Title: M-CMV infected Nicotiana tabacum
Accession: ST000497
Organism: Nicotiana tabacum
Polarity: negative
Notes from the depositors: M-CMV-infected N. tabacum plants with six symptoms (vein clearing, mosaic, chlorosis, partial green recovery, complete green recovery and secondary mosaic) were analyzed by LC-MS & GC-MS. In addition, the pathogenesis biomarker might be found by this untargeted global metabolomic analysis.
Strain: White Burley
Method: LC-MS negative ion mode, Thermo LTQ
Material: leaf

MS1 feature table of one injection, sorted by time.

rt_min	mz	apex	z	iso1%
5.98	865.6	4.0e3	-	-
5.98	654.7	2.0e3	-	-
5.98	787.1	1.9e3	-	-
5.98	497.5	1.9e3	-	-
5.98	296.3	1.7e3	-	-
5.98	452.5	1.7e3	-	-
5.98	546.8	1.4e3	-	-
5.98	233.2	1.1e3	-	-
5.99	596.3	7.1e3	-	-
5.99	393.0	5.2e3	-	-
5.99	358.8	5.2e3	-	-
5.99	88.3	4.3e3	-	-
5.99	582.4	3.9e3	-	-
5.99	794.8	3.6e3	1	64
5.99	583.5	3.3e3	-	-
5.99	796.7	2.7e3	-	-
5.99	310.9	2.3e3	-	-
5.99	956.7	2.0e3	-	-
5.99	307.4	1.4e3	-	-
5.99	453.5	1.3e3	-	-
6.00	392.4	4.7e3	-	-
6.00	890.0	4.0e3	-	-
6.00	872.6	3.7e3	-	-
6.00	241.4	3.6e3	-	-
6.00	726.6	3.5e3	-	-
6.00	769.6	2.7e3	-	-
6.00	689.8	2.4e3	-	-
6.00	788.9	2.1e3	-	-
6.00	932.5	1.9e3	-	-
6.00	836.6	1.8e3	-	-
6.00	627.6	1.5e3	-	-
6.00	593.8	1.5e3	-	-
6.00	609.4	1.3e3	-	-
6.01	428.8	4.3e3	-	-
6.01	229.1	3.7e3	-	-
6.01	691.0	1.9e3	-	-
6.01	321.3	1.9e3	-	-
6.01	211.2	1.9e3	-	-
6.01	547.6	1.8e3	-	-
6.01	235.2	1.5e3	-	-
